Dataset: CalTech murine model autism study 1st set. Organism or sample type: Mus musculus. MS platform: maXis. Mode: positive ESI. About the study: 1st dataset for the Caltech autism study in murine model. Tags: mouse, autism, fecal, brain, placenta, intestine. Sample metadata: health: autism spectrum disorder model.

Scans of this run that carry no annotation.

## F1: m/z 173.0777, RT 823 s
90.976	6
130.057	6
131.127	5
157.088	8
173.079	100

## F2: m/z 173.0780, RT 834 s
130.063	4
173.078	100

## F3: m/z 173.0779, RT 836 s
90.978	3
130.059	4
173.079	100

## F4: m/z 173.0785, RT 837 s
130.059	36
144.111	5
173.078	100

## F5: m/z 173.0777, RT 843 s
119.061	7
130.062	21
173.077	100

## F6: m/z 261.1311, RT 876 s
189.089	14
200.855	8
204.017	14
261.129	100

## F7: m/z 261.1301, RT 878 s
80.948	5
90.974	9
150.065	7
158.964	12
165.101	8
166.084	4
178.178	5
189.090	5
217.155	4
220.112	2
220.863	5
242.177	5
261.130	100

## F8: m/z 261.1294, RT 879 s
136.099	13
138.163	7
139.980	12
149.070	23
158.091	11
175.089	13
175.117	6
177.097	9
179.009	12
187.855	6
189.095	14
191.000	11
203.095	13
217.160	10
220.073	9
220.163	10
226.130	9
227.012	7
245.155	18
261.130	100

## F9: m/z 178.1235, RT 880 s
91.055	4
119.050	19
120.052	4
121.054	5
137.108	4
142.048	3
148.090	5
150.116	4
155.972	2
162.050	3
178.123	100

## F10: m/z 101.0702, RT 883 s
76.931	2
79.996	4
88.003	12
89.001	9
91.006	4
98.006	40
101.070	100

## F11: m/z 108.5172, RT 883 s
79.940	18
89.944	34
96.008	23
97.004	29
97.950	42
98.014	100
98.934	14
99.016	21
100.013	63
105.019	23
106.014	34

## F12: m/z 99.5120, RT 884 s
74.936	10
78.995	7
87.004	7
88.004	50
92.947	13
96.010	9
97.009	100
97.061	5
98.006	14

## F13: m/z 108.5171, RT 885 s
88.004	24
96.008	31
97.938	15
98.014	100
105.013	20
106.013	34

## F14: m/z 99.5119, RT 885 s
88.004	24
96.011	4
97.009	100
98.005	15

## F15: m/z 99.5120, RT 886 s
88.004	30
89.002	5
97.009	100
98.008	14

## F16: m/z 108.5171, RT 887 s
78.003	14
86.008	32
87.004	88
88.002	9
90.007	11
90.947	6
95.012	28
95.970	13
96.009	58
97.010	13
98.013	100
104.018	9
105.017	20
106.013	45
107.012	9

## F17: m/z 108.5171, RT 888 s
77.999	4
86.007	19
87.004	44
90.902	6
95.013	26
96.009	58
97.009	33
98.012	100
98.952	4
99.013	12
100.015	5
105.030	5

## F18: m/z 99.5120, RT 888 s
78.999	5
87.004	49
88.004	29
89.004	4
96.009	45
97.009	100
98.008	11

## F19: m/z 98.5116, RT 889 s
77.998	6
86.008	8
87.004	100
88.004	10
90.946	8
95.011	9
96.009	84
97.008	23

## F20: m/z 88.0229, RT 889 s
74.932	20
78.999	25
86.005	100

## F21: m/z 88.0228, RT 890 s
79.016	13
86.007	100
88.026	8

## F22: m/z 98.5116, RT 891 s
77.998	9
86.006	5
87.003	100
90.946	8
95.011	5
96.009	95
97.009	10

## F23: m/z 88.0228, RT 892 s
74.938	9
77.001	17
78.004	12
86.006	100

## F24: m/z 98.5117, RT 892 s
77.999	8
87.004	100
90.947	5
95.011	8
96.009	85
97.009	5

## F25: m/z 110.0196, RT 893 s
77.999	5
86.006	7
87.004	100
95.011	9
96.009	79
98.014	8
99.013	39
105.014	10

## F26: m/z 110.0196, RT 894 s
77.999	6
86.006	9
87.004	100
95.011	7
96.009	81
98.015	6
99.013	25
105.015	7
108.018	4

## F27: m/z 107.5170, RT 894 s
82.978	14
84.014	14
86.005	40
93.020	100
95.012	31
96.010	16
97.952	30
98.006	13

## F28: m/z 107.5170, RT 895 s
86.007	58
88.952	29
89.059	13
93.021	100
95.010	43
96.014	12
97.950	13

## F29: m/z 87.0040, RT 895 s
77.999	15
87.005	100

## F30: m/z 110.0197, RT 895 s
77.999	9
86.006	9
87.004	100
95.012	7
96.009	86
98.015	10
99.013	43
105.014	7

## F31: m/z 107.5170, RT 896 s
79.942	15
84.013	33
86.007	12
87.008	12
88.953	11
90.944	8
91.953	10
93.021	100
95.011	23
96.011	13
96.021	13
97.007	7
97.952	12
104.016	11
105.015	11

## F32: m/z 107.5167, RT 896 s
79.020	12
85.948	8
86.005	32
87.004	28
93.020	100
94.008	14
95.011	14
96.009	25
97.955	23
98.016	16
102.026	19
104.016	26
105.000	13
105.013	14
105.044	6

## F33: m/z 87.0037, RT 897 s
77.997	18
80.015	26
87.003	100

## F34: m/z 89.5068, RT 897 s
77.999	5
86.006	8
87.004	100

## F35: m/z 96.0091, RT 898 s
78.002	7
84.019	4
86.006	38
87.004	100
88.952	5
90.947	10
94.066	6
96.009	40

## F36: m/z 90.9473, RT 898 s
77.999	9
87.004	100
90.948	26

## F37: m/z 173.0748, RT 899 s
88.951	12
89.941	22
90.903	56
92.898	16
97.012	16
97.967	14
100.942	10
111.983	14
117.939	11
123.079	10
126.923	20
130.010	22
130.968	10
131.928	33
132.904	10
132.958	20
133.928	65
137.963	10
139.964	18
142.953	13
143.970	12
146.972	13
148.019	48
148.971	14
149.941	40
150.015	30
150.939	15
151.935	22
153.958	13
154.946	12
155.975	10
157.976	14
159.969	12
167.953	25
171.060	10
173.078	100

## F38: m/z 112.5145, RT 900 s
77.999	9
86.888	4
87.004	86
88.004	40
88.024	9
88.039	5
88.951	5
90.947	100
91.025	4
93.016	4
96.009	29
97.009	79
98.009	11
99.013	77
99.956	7
100.012	5
100.944	21
106.015	51
107.011	16
108.014	9
108.958	23
109.017	9

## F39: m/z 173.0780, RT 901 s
90.059	16
90.903	46
95.978	12
102.950	9
104.028	10
104.048	12
106.963	9
111.972	11
120.950	8
125.964	10
126.957	17
130.002	15
130.060	11
130.964	13
131.986	9
132.005	21
132.954	24
132.973	14
133.929	20
139.008	12
143.997	12
147.994	18
148.019	38
148.977	26
149.031	16
149.940	27
149.963	9
150.016	56
150.974	21
156.973	10
157.976	10
160.957	9
167.952	24
168.981	15
171.064	41
173.079	100

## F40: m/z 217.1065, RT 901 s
84.961	3
88.905	2
92.898	8
93.952	3
116.990	4
121.917	4
127.866	3
133.926	3
134.957	5
137.969	4
138.991	2
147.979	2
149.015	4
149.939	3
150.971	5
151.939	6
160.963	2
167.026	4
169.919	3
171.922	4
176.948	5
176.969	5
177.009	4
178.923	2
190.237	2
192.997	4
194.981	5
195.022	9
196.957	3
197.885	3
206.866	3
214.944	3
215.061	4
215.088	12
217.106	100
